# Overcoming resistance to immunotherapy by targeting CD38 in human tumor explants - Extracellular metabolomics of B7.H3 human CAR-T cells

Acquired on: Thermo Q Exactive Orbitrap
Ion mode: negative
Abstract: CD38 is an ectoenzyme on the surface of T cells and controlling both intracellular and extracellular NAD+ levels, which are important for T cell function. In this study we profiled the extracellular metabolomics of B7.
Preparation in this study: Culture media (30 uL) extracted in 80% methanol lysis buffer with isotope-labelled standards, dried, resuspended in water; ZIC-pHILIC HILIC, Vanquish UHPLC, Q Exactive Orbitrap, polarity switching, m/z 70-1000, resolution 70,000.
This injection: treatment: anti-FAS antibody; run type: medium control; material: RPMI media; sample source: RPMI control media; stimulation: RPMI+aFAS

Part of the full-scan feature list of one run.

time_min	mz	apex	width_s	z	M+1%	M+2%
4.12	170.045	1.3e6	28	-	-	-
4.12	211.061	2.6e5	25	-	-	-
4.12	257.066	2.3e5	31	-	-	-
4.14	249.062	2.2e6	16	1	11	-
4.14	230.066	1.9e6	14	1	11	-
4.14	181.995	7.3e5	15	-	-	-
4.14	222.077	5.2e5	25	-	-	-
4.14	123.051	3.3e5	28	-	-	-
4.14	153.060	2.9e5	20	-	-	-
4.14	123.052	2.4e5	16	-	-	-
4.16	486.136	3.9e5	14	1	30	-
4.16	124.053	3.0e5	25	-	-	-
4.18	256.065	1.7e6	30	-	-	-
4.18	513.136	6.2e5	24	-	-	-
4.18	437.013	5.2e5	29	-	-	-
4.18	108.033	3.7e5	27	-	-	-
4.18	154.064	3.2e5	24	-	-	-
4.20	198.040	5.4e5	29	-	-	-
4.20	533.112	4.8e5	24	-	-	-
4.20	167.046	4.8e5	37	-	-	-
4.20	158.082	2.7e5	36	-	-	-
4.20	408.123	2.5e5	44	-	-	-
4.22	117.034	2.1e6	9	-	-	-
4.22	155.082	4.2e5	23	-	-	-
4.22	629.155	3.7e5	21	-	-	-
4.23	257.030	6.3e5	24	-	-	-
4.23	131.071	3.8e5	31	-	-	-
4.23	443.111	2.9e5	13	-	-	-
4.23	275.040	2.5e5	31	-	-	-
4.25	479.196	6.6e5	45	1	25	-
4.25	241.035	5.0e5	21	-	-	-
4.25	469.100	2.7e5	35	-	-	-
4.25	306.985	2.3e5	24	-	-	-
4.27	242.012	9.3e5	15	1	17	-
4.27	253.075	3.0e5	25	-	-	-
4.29	161.045	6.5e5	25	-	-	-
4.29	153.990	4.7e5	18	-	-	-
4.29	609.177	4.6e5	21	-	-	-
4.31	154.998	1.5e6	17	1	7	-
4.31	103.003	8.2e5	20	-	-	-
4.33	285.024	1.2e6	18	1	14	-
4.33	463.117	1.1e6	36	1	29	-
4.33	389.091	7.5e5	28	-	-	-
4.33	438.133	6.5e5	61	1	29	-
4.33	136.059	5.9e5	60	-	-	-
4.33	291.088	4.1e5	12	-	-	-
4.33	215.056	3.7e5	25	-	-	-
4.33	225.088	3.5e5	44	-	-	-
4.33	544.177	3.1e5	15	-	-	-
4.33	135.971	2.6e5	94	-	-	-
4.35	394.964	2.1e6	23	-	-	-
4.35	137.072	2.0e6	13	-	-	-
4.35	75.009	2.0e6	21	-	-	-
4.37	474.172	6.9e5	15	-	-	-
4.37	685.203	3.9e5	21	1	42	-
4.37	365.089	3.6e5	12	-	-	-
4.37	395.065	3.3e5	43	-	-	-
4.37	184.061	3.2e5	73	-	-	-
4.37	482.158	2.3e5	15	-	-	-
4.39	345.065	4.5e5	9	-	-	-
4.39	224.056	2.8e5	22	-	-	-
4.39	238.035	2.6e5	31	-	-	-
4.41	353.097	3.4e5	23	-	-	-
4.41	477.099	2.7e5	14	-	-	-
4.43	141.067	2.1e6	16	1	9	-
4.43	107.036	1.6e6	31	-	-	-
4.43	132.056	7.1e5	7	-	-	-
4.43	408.105	6.6e5	15	1	20	-
4.43	121.052	4.9e5	13	-	-	-
4.43	134.036	4.8e5	7	-	-	-
4.43	157.052	4.8e5	8	-	-	-
4.43	171.067	4.3e5	6	-	-	-
4.43	148.051	4.2e5	15	-	-	-
4.43	163.062	3.9e5	10	-	-	-
4.43	133.052	3.8e5	8	-	-	-
4.43	218.563	3.5e5	55	-	-	-
4.43	130.041	3.4e5	8	-	-	-
4.43	395.968	3.3e5	21	-	-	-
4.43	160.061	3.3e5	31	-	-	-
4.43	105.046	2.9e5	41	-	-	-
4.43	187.062	2.6e5	14	-	-	-
4.43	214.072	2.6e5	16	-	-	-
4.43	198.078	2.6e5	13	-	-	-
4.43	186.078	2.5e5	20	-	-	-
4.43	96.009	2.3e5	51	-	-	-
4.43	173.046	2.3e5	52	-	-	-
4.45	277.017	1.1e6	9	1	13	-
4.45	329.093	1.0e6	55	-	-	-
4.45	230.132	6.9e5	49	-	-	-
4.45	307.088	5.4e5	54	-	-	-
4.45	351.076	3.5e5	38	-	-	-
4.45	615.232	3.4e5	12	-	-	-
4.45	360.156	3.3e5	44	-	-	-
4.45	263.098	3.3e5	52	-	-	-
4.45	465.181	2.7e5	37	-	-	-
4.45	257.981	2.3e5	25	-	-	-
4.46	87.009	1.1e6	29	-	-	-
4.46	240.085	4.0e5	31	-	-	-
4.46	86.025	3.1e5	32	-	-	-
4.48	232.924	1.7e6	8	-	-	-
